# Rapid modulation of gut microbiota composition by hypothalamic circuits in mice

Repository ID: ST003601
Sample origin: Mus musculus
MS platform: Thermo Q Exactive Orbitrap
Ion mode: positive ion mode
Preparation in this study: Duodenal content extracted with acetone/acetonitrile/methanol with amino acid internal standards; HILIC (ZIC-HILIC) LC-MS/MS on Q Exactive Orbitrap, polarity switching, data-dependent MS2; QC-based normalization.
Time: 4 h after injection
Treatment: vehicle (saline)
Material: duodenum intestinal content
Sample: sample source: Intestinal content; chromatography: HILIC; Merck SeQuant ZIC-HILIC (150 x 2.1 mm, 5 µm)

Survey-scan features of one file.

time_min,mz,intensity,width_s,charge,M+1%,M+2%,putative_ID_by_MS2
11.07,132.0656,6.5e6,13,1,5,-,
11.07,229.1545,4.3e6,16,1,11,-,
11.07,137.0457,3.4e6,89,-,-,-,
11.12,217.1294,1.8e7,10,-,-,-,
11.17,90.0550,6.5e8,13,1,1,-,
11.17,120.0655,5.2e7,10,1,4,-,
11.17,91.0582,2.2e7,13,1,13,2,
11.17,94.0620,1.3e7,10,-,-,-,
11.17,125.0760,6.7e6,19,-,-,-,
11.17,130.0863,2.6e6,22,-,-,-,C6H12NO2+
11.23,90.0550,4.5e8,13,1,2,1,
11.23,81.0447,2.0e7,25,1,5,-,
11.23,131.0816,4.3e6,13,-,-,-,
11.23,170.0325,4.1e6,16,-,-,-,
11.23,217.1545,3.7e6,9,-,-,-,
11.28,132.0768,1.8e9,12,1,4,-,
11.28,263.1460,1.2e8,12,1,8,-,C8H19N6O4+
11.28,83.0604,7.5e7,29,1,0,-,
11.28,133.0738,2.1e7,12,1,3,-,
11.33,132.0822,9.3e6,16,-,-,-,
11.33,154.0586,6.5e6,16,-,-,-,
11.33,247.0575,4.2e6,12,-,-,-,
11.33,120.0808,3.4e6,32,-,-,-,
11.33,241.1544,3.2e6,25,1,13,-,C12H21N2O3+
11.38,95.0604,7.6e6,19,-,-,-,C5H7N2+
11.44,110.0271,1.7e7,13,-,-,-,
11.44,64.0160,5.0e6,16,-,-,-,
11.44,104.0706,4.5e6,86,-,-,-,C4H10NO2+
11.44,161.0921,4.0e6,13,-,-,-,C6H13N2O3+
11.44,189.1233,3.3e6,13,-,-,-,
11.44,105.0423,2.8e6,16,-,-,-,
11.49,148.0605,4.9e7,10,-,-,-,C5H9NO4 [M+H]+
11.49,74.0601,4.3e6,13,1,4,-,
11.49,118.0611,2.4e6,10,-,-,-,
11.49,125.0760,2.0e6,13,-,-,-,
11.54,265.1116,1.0e7,13,1,11,4,Thiamine; C12H17N4OS [M]+
11.54,95.0604,6.3e6,13,-,-,-,
11.54,151.0615,5.3e6,54,-,-,-,C6H7N4O+
11.54,62.0603,5.0e6,25,-,-,-,
11.54,214.0062,4.9e6,10,-,-,-,
11.54,122.0844,4.8e6,51,-,-,-,
11.54,104.0707,3.5e6,29,1,6,4,
11.59,118.0862,2.2e7,22,-,-,-,
11.59,308.0909,6.6e6,13,1,12,-,
11.59,330.0728,5.6e6,13,1,11,-,
11.59,352.0547,4.6e6,10,-,-,-,
11.59,374.0366,4.2e6,10,-,-,-,
11.59,139.1191,3.6e6,16,-,-,-,
11.59,442.0242,2.1e6,10,-,-,-,
11.59,124.1001,2.0e6,29,-,-,-,
11.65,105.0424,1.2e8,19,1,4,-,
11.65,158.9641,8.5e7,16,1,2,1,
11.65,226.9514,7.6e7,16,1,3,1,
11.65,132.1019,3.9e7,51,-,-,-,C6H14NO2+
11.65,294.9387,2.7e7,16,1,4,1,
11.65,132.0032,2.5e7,16,1,3,-,
11.65,362.9261,1.8e7,16,1,6,-,
11.65,430.9136,1.2e7,16,1,7,2,
11.65,498.9012,6.9e6,16,1,9,3,
11.65,566.8886,4.3e6,16,1,9,3,
11.65,634.8760,2.8e6,16,-,-,-,
11.65,172.9797,2.7e6,16,-,-,-,
11.65,134.0188,2.6e6,13,-,-,-,
11.70,64.0160,1.6e8,16,1,3,-,
11.70,136.0482,2.7e6,42,1,3,4,
11.76,90.9766,7.8e7,13,1,1,-,
11.76,231.1702,3.6e6,13,1,12,-,
11.76,139.1191,3.1e6,32,-,-,-,
11.81,76.0393,1.1e7,10,1,13,2,
11.81,104.1070,3.2e6,16,-,-,-,C5H14NO [M]+
11.81,133.1052,2.2e6,32,-,-,-,
11.86,147.0764,1.1e7,9,1,5,-,Glutamine; C5H10N2O3 [M+H]+
11.86,191.0402,3.7e6,9,-,-,-,
11.86,130.0499,2.4e6,9,-,-,-,
11.86,255.9778,2.1e6,13,-,-,-,
11.91,90.0913,4.5e6,67,-,-,-,
11.91,79.0431,1.9e6,16,-,-,-,
12.02,133.0608,1.8e7,13,1,4,-,
12.02,95.0604,7.1e6,32,-,-,-,C5H7N2+
12.07,76.0394,3.1e7,16,-,-,-,
12.07,106.0499,1.3e7,13,1,3,-,
12.13,81.0448,2.0e7,61,1,4,-,C4H5N2+
12.13,134.0447,6.5e6,13,1,4,-,C4H7NO4 [M+H]+
12.13,150.0584,4.9e6,77,-,-,-,Methionine; C5H11NO2S [M+H]+
12.13,120.0655,4.5e6,41,-,-,-,C4H10NO3+
12.13,120.1019,2.3e6,29,1,5,-,
12.13,74.0601,2.0e6,25,1,5,-,
12.23,90.0551,1.6e7,22,-,-,-,
12.29,361.1827,3.7e6,13,-,-,-,C13H25N6O6+
12.34,83.0604,6.6e7,45,-,-,-,
12.39,64.0160,7.3e6,52,-,-,-,
12.45,104.0706,2.5e6,26,-,-,-,
12.61,176.1030,1.4e7,13,1,7,-,Citrulline; C6H13N3O3 [M+H]+
12.61,198.0850,3.3e6,13,-,-,-,
12.61,159.0765,2.6e6,13,1,6,-,
12.77,216.0632,3.5e7,13,1,5,-,
12.77,242.1150,2.5e6,13,1,8,-,
12.77,238.0449,2.0e6,16,-,-,-,
12.83,114.0663,9.5e7,109,1,4,7,C4H8N3O+
12.83,95.0604,7.4e6,36,-,-,-,C5H7N2+
12.83,90.0914,5.0e6,52,-,-,-,
12.88,81.0448,1.9e7,55,-,-,-,C4H5N2+
12.88,132.0768,7.7e6,29,1,4,-,
12.93,83.0604,6.7e7,16,-,-,-,
12.99,151.0615,4.9e6,61,-,-,-,C6H7N4O+
12.99,137.0458,2.7e6,93,-,-,-,
12.99,303.1448,2.2e6,13,1,14,-,
13.20,83.0604,5.7e7,10,-,-,-,
13.31,269.1605,8.4e6,13,1,11,-,
13.31,90.0913,4.5e6,26,-,-,-,
13.36,90.0550,1.9e7,32,-,-,-,
13.36,150.0583,2.8e6,19,-,-,-,Methionine; C5H11NO2S [M+H]+
13.47,258.1100,9.1e8,13,1,9,1,
13.47,83.0604,9.2e7,32,1,0,-,
13.47,515.2128,6.0e7,13,1,18,4,C16H41N2O12P2+
13.47,772.3150,4.9e6,13,-,-,-,
13.47,537.1945,4.7e6,16,1,18,3,C16H40N2NaO12P2+
13.47,124.9991,2.4e6,13,-,-,-,
13.47,259.1077,2.4e6,16,-,-,-,
13.47,184.0732,2.3e6,16,1,6,-,C5H15NO4P+
13.47,64.5264,2.1e6,16,-,-,-,
13.52,132.1019,1.4e7,92,-,-,-,C6H14NO2+
13.52,280.0916,1.4e7,19,1,8,1,
13.52,84.0637,4.3e6,81,1,2,10,
13.52,296.0654,2.4e6,16,1,7,5,C8H20NO6P [M+K]+
13.58,115.0695,4.3e6,22,-,-,-,
13.63,83.0604,8.8e7,19,1,0,-,
13.68,132.0768,2.7e6,45,1,4,-,
13.68,105.0424,2.3e6,58,-,-,-,C4H6N2Na+
13.73,81.0448,1.8e7,22,-,-,-,
13.73,151.0614,4.8e6,22,-,-,-,C6H7N4O+
13.89,114.0663,1.1e8,170,-,-,-,C4H8N3O+
13.89,90.0550,1.1e7,45,-,-,-,
13.89,120.0655,2.9e6,38,-,-,-,
13.89,104.0706,2.2e6,22,-,-,-,
14.00,81.0448,1.4e7,16,-,-,-,
14.11,151.0614,5.5e6,35,-,-,-,C6H7N4O+
14.11,137.0458,3.3e6,89,-,-,-,
14.16,115.0695,5.1e6,86,-,-,-,
14.21,64.0160,2.9e6,64,-,-,-,
14.21,227.1249,1.8e6,54,1,8,-,C8H15N6O2+
14.32,90.0915,3.8e6,13,-,-,-,
14.37,120.0655,2.2e6,16,-,-,-,
14.43,90.0914,5.0e6,41,-,-,-,
14.43,150.0583,2.0e6,51,-,-,-,Methionine; C5H11NO2S [M+H]+
14.43,104.0706,1.9e6,35,-,-,-,
14.48,116.0708,2.6e6,22,-,-,-,
14.53,81.0448,1.7e7,19,-,-,-,
14.53,184.0645,2.8e6,16,-,-,-,
14.59,184.0734,4.1e8,16,1,5,-,C5H15NO4P+
14.59,83.0603,7.6e7,13,1,5,-,
14.59,367.1390,5.4e7,16,1,10,2,
14.59,550.2051,7.5e6,13,1,16,-,
14.59,206.0552,5.6e6,26,1,4,-,
14.59,120.0655,2.0e6,32,-,-,-,
14.64,151.0614,4.9e6,22,-,-,-,C6H7N4O+
14.75,83.0604,6.2e7,22,-,-,-,
14.91,255.1449,2.2e6,16,-,-,-,
14.96,203.1502,6.1e6,13,1,8,-,
14.96,116.0706,3.8e6,16,-,-,-,
15.01,115.0697,3.2e6,19,-,-,-,
15.12,81.0449,1.2e7,13,1,6,-,
15.23,81.0448,1.5e7,16,1,5,1,
15.23,100.0757,1.9e6,83,-,-,-,
15.28,83.0604,5.7e7,26,-,-,-,
15.34,132.1019,1.1e7,42,-,-,-,
15.34,90.0550,1.0e7,29,-,-,-,
15.34,151.0614,5.7e6,45,-,-,-,C6H7N4O+
15.34,116.0706,4.5e6,68,-,-,-,
15.34,120.0655,2.2e6,42,-,-,-,
15.50,292.2016,1.8e6,16,1,15,-,C16H26N3O2+
15.55,115.0696,2.7e6,13,-,-,-,
15.82,81.0448,1.6e7,39,-,-,-,
15.93,170.0924,3.0e6,16,1,7,-,
15.93,104.0706,2.6e6,26,1,5,-,C4H10NO2+
15.98,81.0448,1.4e7,16,-,-,-,
15.98,90.0550,1.4e7,35,-,-,-,
16.14,156.0768,8.3e7,13,1,7,-,C6H10N3O2+
16.14,165.0880,2.3e7,16,1,0,-,
16.14,90.0914,5.8e6,77,-,-,-,
16.14,84.0637,3.0e6,84,-,-,-,
16.14,110.0713,3.0e6,13,1,7,-,C5H8N3+
16.14,178.0586,2.2e6,16,1,5,-,
16.14,118.0791,1.8e6,13,-,-,-,
16.19,83.0604,6.2e7,16,1,0,-,
16.52,175.1190,3.8e7,13,1,7,-,Arginine; C6H14N4O2 [M+H]+
16.52,132.1019,1.7e7,52,-,-,-,C6H14NO2+
16.52,151.0615,5.7e6,84,-,-,-,C6H7N4O+
16.52,111.0553,3.1e6,13,1,5,-,
16.52,185.1272,2.3e6,13,-,-,-,
16.62,81.0448,1.4e7,26,-,-,-,
16.73,90.0550,1.9e7,19,1,3,-,
16.73,116.0706,6.5e6,35,-,-,-,
16.78,81.0448,1.4e7,39,-,-,-,
16.78,227.1138,3.8e6,13,1,9,-,C9H15N4O3+
16.89,83.0604,5.5e7,13,-,-,-,
16.89,81.0448,1.5e7,10,-,-,-,
16.89,105.0424,2.4e6,129,-,-,-,C4H6N2Na+
16.95,147.1128,2.2e7,13,1,6,-,
16.95,130.0863,4.0e6,19,1,6,-,C6H12NO2+
16.95,179.1284,3.8e6,19,2,17,-,
17.11,132.1019,9.9e6,58,-,-,-,C6H14NO2+
17.11,137.0458,3.6e6,472,-,-,-,Hypoxanthine; C5H4N4O [M+H]+
17.11,111.0554,3.5e6,13,-,-,-,
17.11,74.0601,1.9e6,244,-,-,-,
17.32,151.0615,4.3e6,42,-,-,-,C6H7N4O+
17.37,189.1598,3.8e6,13,1,8,-,Nepsilon;nepsilon;nepsilon-trimethyllysine; C9H20N2O2 [M+H]+
17.53,116.0706,2.4e6,29,-,-,-,
17.59,83.0604,4.8e7,61,-,-,-,
17.91,90.0551,5.5e6,16,-,-,-,
17.96,151.0615,4.8e6,212,-,-,-,C6H7N4O+
18.07,83.0604,4.7e7,35,-,-,-,
18.07,64.0160,2.8e6,219,-,-,-,
18.12,90.0550,1.2e7,26,-,-,-,
18.12,116.0706,3.6e6,61,-,-,-,
18.29,100.0757,2.2e6,122,-,-,-,
18.29,74.0965,2.1e6,51,-,-,-,
18.39,90.0551,6.2e6,19,-,-,-,
18.55,83.0604,4.1e7,67,-,-,-,
18.93,81.0449,1.1e7,13,-,-,-,
19.03,81.0448,1.2e7,19,-,-,-,
19.03,95.0604,4.0e6,38,-,-,-,C5H7N2+
19.08,90.0914,4.5e6,38,-,-,-,
19.19,126.1026,2.7e6,16,1,6,-,
19.25,81.0449,8.3e6,16,-,-,-,
19.46,188.1757,2.3e6,13,1,9,-,N1-Acetylspermidine; C9H21N3O [M+H]+
19.51,100.0757,2.1e6,29,-,-,-,
19.83,95.0604,4.4e6,22,-,-,-,C5H7N2+
19.99,112.0870,2.7e6,19,1,6,-,
20.10,132.1019,2.5e7,16,1,6,-,C6H14NO2+
20.10,118.0862,1.1e7,19,1,5,-,
20.10,139.1190,2.2e6,13,-,-,-,
20.15,90.0913,4.6e6,26,-,-,-,
20.15,74.0965,2.0e6,48,-,-,-,
20.20,83.0604,4.8e7,54,-,-,-,
20.20,81.0448,1.2e7,35,-,-,-,
20.20,64.0160,2.9e6,128,-,-,-,
20.20,76.0394,2.2e6,26,-,-,-,
20.26,105.0424,2.6e6,228,-,-,-,C4H6N2Na+
20.47,90.0914,4.7e6,19,-,-,-,
20.47,167.0128,3.1e6,42,1,5,-,
20.69,74.0965,1.8e6,13,-,-,-,
20.79,90.0550,7.4e6,16,-,-,-,
20.90,150.0584,2.1e6,19,-,-,-,Methionine; C5H11NO2S [M+H]+
21.01,81.0449,9.0e6,13,-,-,-,
21.17,64.0160,2.4e6,16,-,-,-,
21.22,81.0448,1.2e7,23,-,-,-,
21.60,90.0550,4.5e6,42,-,-,-,
21.71,89.1073,2.3e6,13,1,4,-,
21.76,74.0965,2.0e6,125,-,-,-,
21.82,90.0914,4.7e6,32,-,-,-,
21.82,95.0604,4.2e6,97,-,-,-,C5H7N2+
21.82,100.0757,2.2e6,173,-,-,-,C5H10NO+
21.87,83.0604,4.4e7,42,1,5,-,
21.87,105.0424,2.3e6,70,-,-,-,C4H6N2Na+
22.14,151.0614,4.3e6,67,-,-,-,C6H7N4O+
22.19,90.0913,4.8e6,48,-,-,-,
22.24,81.0448,1.2e7,38,-,-,-,
22.35,83.0604,4.0e7,51,-,-,-,
22.51,95.0604,3.9e6,35,-,-,-,C5H7N2+
22.57,81.0448,1.1e7,19,-,-,-,
22.62,132.1019,6.5e6,64,-,-,-,
22.62,90.0550,5.7e6,42,-,-,-,
22.62,84.0637,2.0e6,25,-,-,-,
22.88,90.0550,3.5e6,19,-,-,-,
22.99,81.0448,1.2e7,13,-,-,-,
22.99,90.0549,2.6e6,13,-,-,-,
23.04,90.0914,4.7e6,41,-,-,-,
23.04,95.0604,4.1e6,26,-,-,-,C5H7N2+
23.04,74.0965,1.9e6,19,-,-,-,
23.10,132.1019,4.0e6,26,-,-,-,
23.10,84.0637,1.9e6,16,-,-,-,
23.36,132.1019,4.7e6,52,-,-,-,
23.36,90.0550,4.2e6,23,-,-,-,
23.36,105.0423,2.3e6,35,-,-,-,C4H6N2Na+
23.42,90.0913,4.7e6,16,-,-,-,
23.42,95.0604,3.8e6,23,-,-,-,C5H7N2+
23.42,64.0160,2.6e6,151,-,-,-,
23.42,100.0757,2.1e6,103,-,-,-,C5H10NO+
23.47,83.0604,4.4e7,39,-,-,-,
23.47,81.0448,1.0e7,13,-,-,-,
23.58,151.0614,4.0e6,45,-,-,-,C6H7N4O+
23.58,137.0458,2.5e6,87,-,-,-,
23.63,74.0965,1.9e6,32,-,-,-,
23.69,90.0913,4.7e6,10,-,-,-,
23.79,90.0913,4.9e6,61,-,-,-,
24.12,83.0604,4.4e7,13,-,-,-,
24.12,81.0449,1.2e7,23,-,-,-,C4H5N2+
24.17,132.1019,4.5e6,26,-,-,-,
24.17,151.0614,3.4e6,13,-,-,-,
24.17,116.0706,2.3e6,87,-,-,-,C5H10NO2+
24.22,83.0604,4.0e7,16,-,-,-,
24.22,90.0550,4.9e6,23,-,-,-,
24.44,151.0614,2.8e6,16,-,-,-,C6H7N4O+
24.65,132.1019,2.3e7,13,1,7,-,
24.65,90.0550,2.0e7,13,1,3,-,
24.65,116.0706,7.8e6,13,1,5,1,C5H10NO2+
24.65,166.0862,7.2e6,13,1,9,-,Phenylalanine; C9H11NO2 [M+H]+
24.65,150.0583,3.8e6,13,-,-,-,Methionine; C5H11NO2S [M+H]+
24.65,151.0614,3.5e6,32,-,-,-,C6H7N4O+
24.65,120.0655,2.7e6,13,1,5,-,
24.65,139.1190,2.1e6,13,-,-,-,
24.65,122.0844,1.9e6,13,-,-,-,
24.87,83.0603,4.8e7,13,-,-,-,
24.87,81.0448,1.4e7,68,-,-,-,C4H5N2+
24.87,95.0604,5.0e6,68,-,-,-,C5H7N2+
24.92,105.0423,2.4e6,35,1,5,-,C4H6N2Na+
25.03,83.0604,4.9e7,42,-,-,-,
25.24,84.0637,2.2e6,26,-,-,-,
25.40,151.0614,3.8e6,35,-,-,-,C6H7N4O+
25.56,90.0913,5.2e6,74,-,-,-,
25.78,132.1019,5.3e6,74,-,-,-,
25.78,90.0550,5.1e6,64,-,-,-,
25.78,151.0614,3.8e6,16,-,-,-,C6H7N4O+
25.83,95.0604,6.5e6,67,-,-,-,C5H7N2+
26.26,83.0604,5.5e7,51,1,5,-,
26.26,81.0448,1.7e7,71,1,5,1,C4H5N2+
26.26,64.0160,2.6e6,84,-,-,-,
26.26,105.0423,2.5e6,84,-,-,-,C4H6N2Na+
26.31,151.0614,3.7e6,29,-,-,-,C6H7N4O+
26.37,81.0448,1.6e7,10,1,5,1,C4H5N2+
26.58,83.0605,3.7e7,13,1,8,-,
26.63,81.0448,1.7e7,16,1,5,-,
26.69,83.0604,6.2e7,26,1,5,-,
26.79,132.1019,4.3e6,29,-,-,-,
26.79,90.0551,4.0e6,19,-,-,-,
26.79,116.0706,1.8e6,32,-,-,-,
26.85,151.0614,4.0e6,29,-,-,-,C6H7N4O+
26.90,90.0550,3.8e6,32,-,-,-,
27.01,81.0449,1.5e7,13,1,5,1,C4H5N2+
27.17,90.0913,5.7e6,100,-,-,-,
27.22,81.0448,1.9e7,22,-,-,-,C4H5N2+
27.28,83.0603,6.5e7,16,-,-,-,
27.54,151.0614,4.5e6,42,-,-,-,C6H7N4O+
27.65,81.0448,1.8e7,26,-,-,-,C4H5N2+
27.65,90.0913,5.6e6,38,-,-,-,
28.02,151.0614,3.6e6,29,-,-,-,C6H7N4O+
28.29,83.0604,8.6e7,45,-,-,-,
28.29,81.0448,1.9e7,32,-,-,-,C4H5N2+
28.29,90.0913,5.9e6,54,-,-,-,
28.34,95.0604,8.1e6,183,-,-,-,C5H7N2+
28.34,132.1019,4.2e6,106,-,-,-,C6H14NO2+
28.34,151.0614,3.4e6,35,-,-,-,C6H7N4O+
28.39,100.0757,3.3e6,317,-,-,-,C5H10NO+
28.50,81.0449,1.8e7,16,1,5,1,C4H5N2+
28.50,84.0807,3.0e6,42,-,-,-,C5H10N+
28.55,83.0604,9.9e7,22,1,0,-,
28.71,84.0807,3.8e6,13,-,-,-,C5H10N+
28.77,81.0448,1.9e7,57,-,-,-,C4H5N2+
28.77,132.1019,4.2e6,57,-,-,-,C6H14NO2+
29.03,114.0662,1.3e7,35,-,-,-,
29.03,151.0614,3.2e6,29,-,-,-,C6H7N4O+
29.03,90.0550,2.9e6,32,-,-,-,
29.09,83.0604,1.2e8,48,1,5,-,
29.14,130.0863,2.0e6,26,-,-,-,C6H12NO2+
29.25,81.0449,1.3e7,16,1,6,-,
29.51,84.0637,5.2e6,35,-,-,-,
29.57,114.0662,1.3e7,175,-,-,-,
29.57,95.0604,7.5e6,29,1,7,-,C5H7N2+
29.57,90.0913,4.8e6,48,-,-,-,
29.57,151.0614,3.2e6,39,-,-,-,C6H7N4O+
29.73,116.0706,1.8e6,80,-,-,-,
29.83,83.0604,7.0e7,26,-,-,-,
29.89,81.0448,1.6e7,16,1,5,-,C4H5N2+
30.21,83.0604,5.7e7,29,-,-,-,
30.32,81.0448,1.6e7,45,-,-,-,
30.32,90.0913,4.4e6,36,-,-,-,C4H12NO+
30.32,132.1019,4.1e6,29,-,-,-,
30.32,151.0614,2.9e6,29,-,-,-,C6H7N4O+
30.37,144.9821,2.0e6,215,-,-,-,
30.53,83.0604,6.0e7,26,1,5,-,
30.59,90.0913,4.3e6,20,-,-,-,
30.59,151.0614,2.9e6,39,-,-,-,C6H7N4O+
30.64,90.0550,2.9e6,29,-,-,-,
30.64,116.0706,1.8e6,20,-,-,-,C5H10NO2+
30.80,81.0448,1.6e7,26,-,-,-,C4H5N2+
30.86,90.0550,3.0e6,46,-,-,-,
30.86,84.0638,2.6e6,19,-,-,-,
31.07,132.1019,4.3e6,39,-,-,-,
31.07,90.0913,4.1e6,29,-,-,-,
31.07,116.0706,1.8e6,39,-,-,-,C5H10NO2+
31.40,151.0614,2.9e6,20,-,-,-,C6H7N4O+
31.45,83.0604,6.2e7,49,-,-,-,
31.51,81.0448,1.6e7,45,1,5,1,C4H5N2+
31.51,95.0604,7.6e6,162,1,5,-,C5H7N2+
31.51,132.1019,4.8e6,42,-,-,-,
31.51,90.0550,3.4e6,23,-,-,-,
31.56,144.9821,2.7e6,78,-,-,-,
31.56,130.0863,2.7e6,146,-,-,-,C6H12NO2+
31.78,90.0913,4.6e6,55,-,-,-,
31.78,90.0550,3.3e6,23,-,-,-,
31.83,83.0604,5.4e7,36,-,-,-,
31.83,81.0448,1.6e7,32,1,5,-,
32.26,83.0604,5.4e7,13,1,5,-,
32.26,144.9822,3.0e6,32,-,-,-,
32.32,151.0614,3.3e6,36,-,-,-,C6H7N4O+
32.32,116.0706,1.9e6,20,-,-,-,
32.37,83.0604,6.2e7,16,1,5,-,
32.37,90.0550,3.4e6,19,-,-,-,
32.70,144.9822,3.2e6,36,-,-,-,
